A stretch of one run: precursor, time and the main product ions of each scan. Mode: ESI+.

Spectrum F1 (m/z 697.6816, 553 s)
158.964 10; 200.983 10; 216.926 11; 314.108 12; 354.022 12; 359.982 11
360.322 100; 360.378 20; 361.325 56; 362.329 12; 362.918 11; 363.258 11
393.310 12; 567.354 11

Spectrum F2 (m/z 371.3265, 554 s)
44.909 10; 101.059 12; 102.064 10; 111.043 41; 129.053 100; 130.066 15
147.069 13; 162.136 11; 169.025 9; 172.068 12; 236.137 10; 245.148 10
296.336 11; 369.430 14

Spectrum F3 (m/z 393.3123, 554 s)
107.965 16; 121.027 19; 123.085 18; 149.021 100; 150.027 20; 158.956 13
167.032 18; 180.152 17; 211.094 15; 236.134 15; 237.135 13; 278.087 12
281.172 34; 282.158 13

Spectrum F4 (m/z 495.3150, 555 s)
138.023 47; 139.110 48; 158.962 100; 185.003 56; 201.084 53; 226.958 50
247.165 49; 265.110 46; 291.154 50; 292.225 54; 311.155 56; 362.247 45
393.297 47; 398.107 49

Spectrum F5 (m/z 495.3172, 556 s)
158.964 100; 207.138 53; 226.952 40; 242.845 38; 251.096 43; 273.804 32
279.152 38; 293.128 31; 294.872 46; 310.307 32; 318.789 35; 357.145 35
493.355 38; 493.779 33

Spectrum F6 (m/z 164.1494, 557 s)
105.068 6; 107.072 6; 108.079 6; 117.054 7; 120.080 19; 121.087 12
134.096 40; 135.104 100; 136.110 12; 143.965 6; 146.080 6; 148.111 15
150.125 6; 151.129 7

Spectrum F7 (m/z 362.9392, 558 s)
90.976 30; 126.093 33; 158.964 100; 158.983 27; 226.956 28; 246.913 27
294.941 29; 302.183 30; 321.281 22; 322.167 29; 361.155 26; 361.230 27
361.265 44; 361.382 24

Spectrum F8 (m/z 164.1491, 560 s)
107.067 9; 108.083 8; 119.071 8; 120.081 23; 121.087 8; 122.089 8
124.074 9; 133.090 6; 134.095 43; 135.103 100; 136.108 19; 137.111 9
148.110 7; 149.121 31

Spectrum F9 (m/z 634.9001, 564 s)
150.122 12; 158.961 36; 193.088 13; 200.956 15; 203.135 16; 216.921 13
226.952 100; 265.175 12; 285.925 12; 364.242 13; 419.313 13; 430.835 16
439.808 15; 633.150 15

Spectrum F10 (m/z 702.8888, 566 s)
158.969 13; 216.924 16; 226.949 100; 227.964 19; 230.969 13; 248.180 13
281.182 13; 291.932 14; 321.865 15; 333.206 15; 362.921 24; 393.299 17
405.331 18; 699.963 15

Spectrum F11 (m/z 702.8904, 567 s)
135.008 16; 155.106 18; 161.013 16; 163.141 18; 182.158 18; 200.950 15
226.950 100; 227.952 16; 294.981 20; 362.933 41; 366.140 18; 422.347 14
569.418 15; 700.465 16

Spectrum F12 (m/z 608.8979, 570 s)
107.965 20; 111.114 18; 129.986 18; 149.126 19; 158.964 22; 174.938 20
200.952 100; 201.950 19; 206.124 24; 265.113 29; 276.923 16; 335.148 18
548.376 16; 607.349 19

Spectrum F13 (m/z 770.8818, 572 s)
150.125 17; 216.934 20; 226.950 100; 227.956 17; 280.909 22; 294.932 42
362.936 18; 381.309 18; 395.989 18; 399.215 18; 421.900 19; 428.882 18
498.900 31; 569.435 20

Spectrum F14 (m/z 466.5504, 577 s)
214.250 73; 217.933 87; 242.287 57; 292.199 97; 315.196 57; 319.151 68
333.207 59; 345.230 100; 375.226 68; 429.205 60; 439.855 87; 447.370 76
450.224 86; 464.306 73

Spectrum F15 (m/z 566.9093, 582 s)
139.108 16; 158.962 34; 177.168 16; 193.086 17; 197.080 24; 226.951 100
227.954 17; 244.962 15; 250.966 15; 255.129 17; 314.955 16; 381.279 17
510.155 17; 565.290 19

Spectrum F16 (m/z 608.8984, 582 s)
174.957 18; 200.952 100; 201.952 16; 226.952 38; 227.946 16; 238.221 15
270.920 20; 298.911 14; 301.210 15; 336.930 46; 337.928 16; 345.163 17
606.396 14; 607.348 16

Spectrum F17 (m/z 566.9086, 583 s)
111.113 9; 158.963 78; 181.158 9; 226.951 100; 227.955 9; 236.207 8
252.874 9; 279.161 10; 294.945 9; 303.206 12; 385.178 8; 388.839 10
432.398 12; 526.287 9

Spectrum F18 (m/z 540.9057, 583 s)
129.989 13; 135.002 11; 158.967 17; 174.947 9; 200.953 100; 224.883 11
226.954 22; 257.186 12; 271.979 17; 311.296 10; 395.230 14; 510.343 11
537.565 9; 538.570 17

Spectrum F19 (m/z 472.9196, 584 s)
66.030 14; 132.985 12; 135.001 13; 158.966 19; 169.012 13; 181.118 20
184.890 11; 197.973 12; 200.951 100; 336.923 23; 337.245 15; 433.322 11
471.337 17; 471.354 21

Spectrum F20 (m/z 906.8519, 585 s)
127.110 18; 129.986 18; 218.918 19; 226.955 100; 228.112 18; 260.035 20
270.973 20; 294.934 22; 362.928 36; 430.911 100; 441.291 40; 498.893 38
498.905 27; 839.493 19

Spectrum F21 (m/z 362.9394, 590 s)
158.965 100; 159.095 33; 161.013 33; 163.159 41; 176.974 33; 225.184 35
226.952 52; 230.063 70; 242.042 26; 275.208 33; 284.295 26; 301.145 32
327.150 32; 333.247 30

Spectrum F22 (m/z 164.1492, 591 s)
93.068 9; 107.082 6; 120.079 16; 121.087 9; 122.082 6; 132.082 6
134.095 77; 135.103 100; 136.109 23; 146.095 9; 148.064 6; 148.113 14
149.078 6; 149.119 42

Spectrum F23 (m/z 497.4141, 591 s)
90.976 17; 108.083 17; 158.963 100; 159.961 16; 205.228 16; 226.951 77
263.195 16; 276.854 20; 291.134 19; 294.939 19; 343.259 22; 409.798 16
455.300 17; 495.281 18

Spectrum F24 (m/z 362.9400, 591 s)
90.978 61; 121.099 32; 158.961 100; 158.989 32; 159.969 40; 179.138 38
217.116 27; 230.059 34; 232.062 38; 232.150 32; 242.054 33; 275.128 32
320.324 29; 344.216 37

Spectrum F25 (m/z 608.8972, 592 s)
132.980 13; 200.951 100; 201.960 16; 216.926 14; 230.936 14; 249.124 14
341.198 13; 354.152 11; 381.293 11; 438.251 13; 451.194 12; 500.201 12
605.616 13; 607.382 12

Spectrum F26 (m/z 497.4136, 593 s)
90.976 20; 111.001 12; 158.962 100; 164.946 12; 226.948 51; 254.277 18
259.140 10; 349.233 11; 455.311 13; 456.330 12; 459.467 13; 495.265 14
495.307 10; 495.560 11

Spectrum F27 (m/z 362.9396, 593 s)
90.974 9; 107.965 11; 158.965 100; 164.111 9; 166.093 12; 219.097 11
226.948 30; 249.165 12; 290.234 13; 300.888 9; 347.105 9; 347.191 11
361.268 12; 361.319 12

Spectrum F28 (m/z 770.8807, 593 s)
158.966 17; 184.078 16; 226.952 100; 294.939 26; 362.927 56; 399.212 24
413.270 24; 430.916 36; 451.884 19; 499.373 15; 531.902 16; 534.908 18
650.892 16; 757.638 15

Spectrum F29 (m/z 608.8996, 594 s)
158.962 14; 191.028 12; 200.953 100; 201.961 11; 218.924 12; 226.948 11
227.028 14; 280.886 11; 317.209 10; 321.869 10; 336.925 30; 352.836 11
452.871 12; 605.401 11

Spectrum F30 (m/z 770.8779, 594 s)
150.130 16; 158.965 24; 217.944 17; 219.006 13; 226.952 100; 227.952 17
286.929 19; 294.937 25; 344.885 15; 362.925 55; 430.913 48; 443.249 14
498.908 15; 691.780 14

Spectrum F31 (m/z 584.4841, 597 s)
90.974 24; 158.961 62; 159.964 31; 216.929 24; 226.951 100; 228.944 30
243.943 29; 244.027 27; 244.967 25; 263.115 26; 320.869 24; 379.806 37
405.288 26; 548.816 27

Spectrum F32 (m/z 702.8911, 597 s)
158.961 17; 184.078 9; 203.067 12; 226.898 10; 226.950 100; 227.877 8
227.949 8; 258.944 9; 265.966 10; 294.940 11; 314.114 8; 362.919 30
430.911 15; 700.484 10

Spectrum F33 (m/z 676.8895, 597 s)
104.994 12; 158.962 13; 200.951 100; 201.963 13; 226.950 28; 243.956 12
268.941 12; 270.972 23; 309.133 12; 336.930 36; 386.984 17; 501.052 12
535.844 12; 580.819 13

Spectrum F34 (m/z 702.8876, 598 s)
90.976 10; 150.128 11; 158.964 23; 226.952 100; 227.953 16; 257.164 10
271.976 10; 294.858 10; 294.940 17; 301.141 10; 332.260 10; 452.888 14
467.570 10; 481.272 12

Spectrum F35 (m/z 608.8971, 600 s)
135.008 14; 158.965 14; 179.192 12; 200.954 100; 226.949 31; 227.136 11
285.112 13; 317.915 11; 320.871 11; 327.968 14; 407.278 15; 446.920 14
526.832 12; 606.429 11

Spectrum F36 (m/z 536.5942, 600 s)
128.945 81; 129.984 89; 158.962 78; 194.935 69; 200.952 72; 226.953 95
293.132 81; 312.942 87; 366.187 84; 405.205 97; 461.297 66; 495.324 72
533.389 100; 533.871 66

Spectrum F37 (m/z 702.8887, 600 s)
158.963 22; 200.955 13; 226.952 100; 266.971 14; 271.117 10; 277.924 11
294.939 29; 329.159 9; 353.226 13; 362.927 22; 404.912 11; 463.796 11
517.432 10; 562.167 10

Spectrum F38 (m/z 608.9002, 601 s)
134.994 15; 193.078 15; 200.951 100; 230.870 20; 244.983 15; 252.868 17
269.896 13; 284.933 13; 304.275 16; 336.927 15; 358.779 18; 360.976 19
439.345 14; 560.365 15

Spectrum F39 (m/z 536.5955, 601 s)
129.988 100; 163.070 70; 200.946 63; 230.922 79; 239.230 76; 243.037 65
265.948 74; 269.863 66; 273.794 70; 299.272 79; 408.777 69; 471.776 79
501.405 73; 533.484 69

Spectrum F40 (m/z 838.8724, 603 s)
226.951 61; 227.958 21; 228.955 16; 294.937 19; 355.053 16; 362.920 58
430.914 100; 431.844 17; 497.415 17; 547.839 15; 566.942 19; 694.736 15
737.810 14; 750.748 15

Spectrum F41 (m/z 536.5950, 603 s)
129.987 56; 158.969 61; 200.954 51; 264.926 62; 265.968 63; 284.295 100
311.342 57; 330.155 58; 343.818 64; 344.797 66; 353.334 53; 471.339 70
471.806 51; 473.359 51

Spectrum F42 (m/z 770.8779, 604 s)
158.968 13; 181.083 12; 226.951 100; 280.886 12; 294.936 53; 300.992 12
352.888 13; 362.924 47; 369.900 14; 428.944 13; 430.907 44; 498.876 14
515.878 14; 683.554 13

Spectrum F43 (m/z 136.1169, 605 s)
91.052 4; 94.062 5; 106.064 24; 106.861 3; 107.066 4; 109.086 3
115.051 3; 118.065 6; 119.081 5; 120.080 49; 121.088 100; 121.120 3
122.090 17; 134.096 13

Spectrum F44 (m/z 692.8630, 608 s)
158.963 22; 200.951 63; 216.925 39; 218.920 50; 226.949 100; 243.935 20
265.974 18; 302.206 19; 336.974 17; 344.217 17; 351.947 18; 352.894 36
433.902 18; 473.403 17

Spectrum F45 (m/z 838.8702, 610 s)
158.968 18; 161.019 17; 161.057 15; 206.138 18; 226.952 100; 342.880 15
362.932 20; 363.945 15; 430.920 80; 498.904 32; 500.922 21; 617.823 15
731.783 15; 802.519 15

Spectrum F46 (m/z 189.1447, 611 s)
93.069 11; 120.075 8; 121.089 9; 134.097 100; 135.099 14; 148.114 18
149.122 40; 150.123 10; 157.076 11; 159.103 10; 173.110 12; 173.220 9
174.153 11; 175.121 10

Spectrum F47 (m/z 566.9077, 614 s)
90.974 13; 158.964 78; 159.971 13; 174.110 12; 226.949 100; 231.922 17
243.930 16; 294.935 31; 295.936 17; 297.147 14; 480.358 13; 498.323 13
564.601 11; 565.374 16

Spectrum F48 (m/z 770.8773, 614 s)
150.122 13; 175.953 13; 200.945 15; 226.950 100; 227.959 21; 277.178 13
294.935 27; 362.927 70; 383.889 15; 384.037 15; 430.911 33; 431.908 13
616.921 13; 662.862 14

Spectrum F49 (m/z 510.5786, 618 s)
113.119 52; 138.059 52; 150.128 63; 162.936 55; 254.283 59; 255.298 61
255.320 63; 258.283 57; 266.283 52; 282.327 67; 366.923 52; 492.548 100
493.554 53; 494.421 55

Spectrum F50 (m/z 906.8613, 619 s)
158.970 15; 200.953 19; 226.952 100; 249.066 15; 294.941 20; 317.101 18
330.081 14; 362.925 32; 404.909 15; 430.918 74; 431.933 21; 498.911 41
566.890 23; 702.002 15

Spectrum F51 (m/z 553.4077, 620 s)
129.986 19; 158.958 18; 200.948 15; 210.890 15; 216.922 39; 223.096 16
233.122 17; 264.923 16; 312.882 16; 313.181 100; 314.188 24; 384.839 16
550.615 19; 551.357 16

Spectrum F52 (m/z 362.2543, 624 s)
90.978 25; 150.126 26; 158.963 100; 226.947 29; 232.064 18; 249.097 22
307.143 35; 335.297 28; 358.109 14; 358.757 25; 360.330 22

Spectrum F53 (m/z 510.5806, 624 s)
158.964 89; 170.995 78; 238.966 100; 260.289 94; 269.299 92; 281.174 84
286.320 73; 356.184 100; 380.247 78; 383.183 73; 444.828 97; 453.359 73
492.552 84; 508.364 75

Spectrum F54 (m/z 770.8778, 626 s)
158.963 19; 226.950 100; 251.101 9; 268.967 12; 294.940 26; 295.931 10
314.876 10; 362.922 19; 371.160 10; 411.884 12; 430.913 13; 432.914 10
434.875 9; 452.874 9

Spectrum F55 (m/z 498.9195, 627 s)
157.080 9; 158.964 100; 159.967 8; 225.151 9; 226.952 44; 294.933 21
296.908 8; 303.147 8; 336.210 13; 363.172 8; 424.324 7; 430.343 11
478.546 8; 496.570 8

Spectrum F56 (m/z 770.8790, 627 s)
158.966 38; 217.113 12; 226.953 100; 227.955 13; 236.137 11; 255.933 13
274.881 12; 294.937 23; 310.909 13; 362.926 94; 364.922 12; 369.208 12
377.232 14; 430.908 33

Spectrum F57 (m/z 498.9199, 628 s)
90.975 23; 158.964 100; 226.953 66; 251.159 15; 291.157 16; 294.944 14
337.117 11; 397.204 16; 437.179 13; 495.288 13; 495.553 11; 496.573 21
497.252 14; 497.394 11

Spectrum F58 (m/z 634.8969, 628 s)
135.006 11; 158.963 46; 216.921 10; 218.933 11; 226.952 100; 227.951 15
294.939 13; 315.903 8; 362.919 14; 464.855 9; 557.487 9; 569.388 16
570.376 13; 631.434 9

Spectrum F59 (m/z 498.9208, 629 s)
142.939 7; 150.135 8; 158.963 64; 159.975 9; 160.967 6; 175.033 7
184.881 8; 226.951 100; 227.021 8; 227.955 8; 228.956 9; 296.164 6
496.538 13; 497.274 11

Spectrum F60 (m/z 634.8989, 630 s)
90.970 8; 96.918 9; 102.124 8; 135.005 8; 135.056 9; 158.962 29
179.106 8; 226.952 100; 227.952 13; 235.129 9; 265.146 9; 294.934 30
362.861 8; 572.494 8

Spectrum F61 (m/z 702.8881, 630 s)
135.001 7; 158.964 25; 159.967 7; 226.950 100; 226.994 8; 233.916 9
243.947 7; 283.118 7; 294.938 37; 295.942 8; 362.922 27; 430.914 21
435.166 8; 627.547 7

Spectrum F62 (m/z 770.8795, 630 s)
183.992 10; 200.950 11; 226.951 100; 280.896 10; 294.937 45; 361.865 9
362.924 36; 363.928 11; 366.904 10; 430.917 23; 431.910 17; 437.872 12
450.189 12; 589.832 9

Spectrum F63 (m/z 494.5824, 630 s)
184.884 57; 185.895 61; 216.926 61; 226.955 78; 243.956 59; 257.177 55
270.314 59; 313.191 70; 358.145 59; 363.202 67; 425.272 65; 426.800 57
492.305 100; 492.548 63

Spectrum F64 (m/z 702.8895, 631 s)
132.987 15; 135.001 8; 193.088 8; 201.048 8; 226.951 100; 243.944 8
255.230 8; 294.936 15; 329.241 8; 362.923 17; 432.257 9; 441.349 8
489.013 8; 699.995 9

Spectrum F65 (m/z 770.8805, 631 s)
158.964 14; 174.013 9; 226.952 100; 227.958 23; 294.939 24; 343.884 11
362.927 59; 375.279 11; 378.327 11; 402.340 10; 411.848 10; 430.917 33
432.058 10; 701.556 10

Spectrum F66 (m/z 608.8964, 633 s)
200.952 100; 226.952 17; 228.964 12; 242.927 13; 270.979 12; 277.194 11
278.169 13; 285.136 14; 336.924 17; 367.030 12; 386.231 13; 446.903 11
539.460 11; 549.374 12

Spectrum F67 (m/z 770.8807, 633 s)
123.041 16; 158.968 51; 226.951 100; 291.156 17; 294.939 86; 361.019 17
362.928 79; 430.914 50; 498.889 18; 498.923 22; 566.903 18; 572.864 17
736.656 18; 744.743 20

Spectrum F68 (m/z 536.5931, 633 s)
158.962 76; 197.977 98; 200.950 83; 212.100 100; 217.937 83; 231.098 92
232.018 79; 235.167 74; 295.197 91; 330.996 71; 336.811 79; 341.241 73
346.904 91; 350.229 85

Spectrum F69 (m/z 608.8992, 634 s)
158.964 33; 200.953 100; 226.955 40; 237.115 20; 336.926 52; 404.914 34
429.917 18; 451.313 15; 470.949 18; 479.395 17; 518.839 17; 606.277 17
606.885 23; 607.371 17

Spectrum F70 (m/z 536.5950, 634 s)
121.058 80; 200.956 86; 219.102 83; 259.132 95; 265.964 76; 270.309 91
298.913 85; 308.181 100; 322.146 71; 334.977 71; 336.114 82; 346.297 71
358.125 88; 489.805 79

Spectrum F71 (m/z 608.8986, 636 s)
135.011 12; 136.002 12; 200.952 100; 217.153 14; 226.951 28; 268.941 12
294.859 13; 294.934 12; 297.088 13; 327.958 11; 333.954 12; 336.925 21
530.884 12; 607.375 13

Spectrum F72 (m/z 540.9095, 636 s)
135.001 23; 173.081 17; 177.084 17; 185.112 18; 197.976 22; 200.953 100
268.953 16; 269.074 16; 273.124 17; 325.117 22; 403.245 18; 537.576 17
538.352 18; 538.588 22

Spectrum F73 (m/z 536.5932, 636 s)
129.989 68; 158.965 100; 197.975 59; 200.949 55; 201.947 74; 226.949 86
280.264 76; 310.827 57; 320.149 86; 480.245 59; 497.369 66; 520.394 77
533.464 59; 534.370 63

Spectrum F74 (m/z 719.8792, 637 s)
123.044 14; 158.969 24; 174.963 12; 200.952 25; 226.950 100; 243.942 30
319.194 12; 353.193 16; 362.936 16; 393.292 13; 428.868 15; 430.919 12
492.829 14; 531.883 21

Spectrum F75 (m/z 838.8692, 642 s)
158.965 14; 226.950 81; 270.978 21; 294.936 34; 315.190 15; 354.897 17
362.925 100; 430.912 68; 431.163 14; 449.369 18; 472.907 19; 498.898 23
555.033 20; 706.114 16

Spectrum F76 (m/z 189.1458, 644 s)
107.086 17; 119.070 28; 134.095 73; 135.100 49; 145.081 17; 146.080 17
147.103 16; 148.110 29; 149.119 100; 150.126 21; 160.117 18; 161.120 16
173.120 18; 174.139 15

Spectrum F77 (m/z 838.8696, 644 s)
134.038 17; 150.133 22; 158.963 37; 181.075 19; 200.960 19; 226.952 78
228.957 18; 294.934 28; 362.923 75; 393.311 17; 430.915 100; 498.906 31
563.966 16; 566.889 23

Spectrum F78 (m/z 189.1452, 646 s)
91.052 11; 107.084 7; 117.070 8; 134.096 100; 135.097 13; 136.106 11
148.109 9; 149.119 32; 150.128 18; 161.104 7; 171.109 8; 172.097 8
172.118 19; 173.106 12

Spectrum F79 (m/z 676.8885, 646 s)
135.002 11; 158.966 12; 200.952 100; 226.954 21; 268.961 12; 301.179 10
336.927 44; 362.926 10; 371.254 12; 393.298 15; 404.904 16; 448.267 11
491.230 11; 674.599 14

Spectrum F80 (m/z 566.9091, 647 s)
158.964 100; 216.919 14; 226.949 83; 227.948 16; 238.946 9; 294.854 12
294.936 12; 348.947 9; 362.924 10; 366.902 11; 380.179 9; 384.849 10
524.229 11; 565.250 12

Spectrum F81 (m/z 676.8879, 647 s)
200.953 100; 201.953 16; 226.952 44; 269.954 17; 270.978 26; 336.926 68
349.259 16; 372.265 21; 387.262 17; 392.895 16; 404.915 39; 433.312 21
472.905 15; 568.363 20

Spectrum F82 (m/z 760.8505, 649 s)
158.965 20; 226.950 100; 294.940 20; 336.927 21; 420.886 43; 420.934 25
422.891 36; 423.056 19; 488.876 30; 494.540 20; 558.487 48; 559.471 19
713.595 19; 758.403 19

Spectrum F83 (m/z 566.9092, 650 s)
90.975 9; 121.052 8; 129.987 8; 158.964 47; 200.959 7; 218.048 8
226.951 100; 227.951 19; 228.961 8; 294.940 9; 362.932 8; 502.312 8
514.969 8; 527.478 7

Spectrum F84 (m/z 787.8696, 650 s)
107.962 13; 122.094 13; 226.951 100; 321.232 16; 352.895 15; 362.940 44
378.918 18; 391.195 14; 430.925 17; 446.898 28; 447.896 23; 466.915 15
563.349 13; 646.760 14

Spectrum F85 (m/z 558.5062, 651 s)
158.966 68; 200.959 56; 205.086 30; 216.923 33; 217.099 36; 226.950 100
261.102 30; 351.216 33; 353.933 38; 357.144 31; 385.183 29; 483.362 31
498.446 37; 514.460 37

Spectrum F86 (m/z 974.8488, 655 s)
226.951 100; 265.961 17; 294.935 33; 362.931 61; 430.914 72; 498.903 37
521.542 19; 540.885 31; 566.892 35; 634.876 48; 702.859 59; 702.914 19
708.062 18; 814.258 19

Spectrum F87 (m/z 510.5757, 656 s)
149.091 16; 158.962 15; 205.078 14; 210.111 20; 239.964 15; 253.093 22
282.313 16; 299.346 17; 323.143 17; 373.248 13; 377.033 20; 492.562 17
507.382 14; 508.546 100

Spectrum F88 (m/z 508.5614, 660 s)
158.962 65; 200.944 83; 242.301 93; 254.289 71; 256.260 93; 282.310 100
284.283 71; 298.324 77; 303.115 63; 380.418 65; 426.100 67; 442.213 75
446.038 64; 505.326 65

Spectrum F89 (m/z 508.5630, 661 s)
148.931 83; 158.957 70; 226.946 85; 237.109 79; 254.277 85; 256.260 100
282.314 94; 288.199 91; 302.003 86; 343.104 70; 393.233 77; 393.322 99
441.302 99; 492.572 95

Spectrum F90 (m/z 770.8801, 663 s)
176.975 9; 226.953 100; 228.955 9; 243.946 11; 284.906 9; 294.938 26
360.925 9; 362.930 55; 362.988 11; 415.291 10; 430.915 31; 498.908 10
591.040 12; 634.444 9

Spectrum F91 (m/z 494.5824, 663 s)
134.034 100; 137.053 87; 156.080 73; 158.957 73; 190.084 78; 200.871 87
216.921 80; 226.954 88; 277.068 67; 280.871 70; 340.378 85; 357.155 95
419.258 65; 429.392 60

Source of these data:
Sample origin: Acropora yongei
Instrument: maXis
Extract: 70% methanol
Material: coral tissue extract
Method: C18 UPLC, positive ESI, maXis Q-TOF
Study: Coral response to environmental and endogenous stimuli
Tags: coral, bleaching, growth, ontogeny
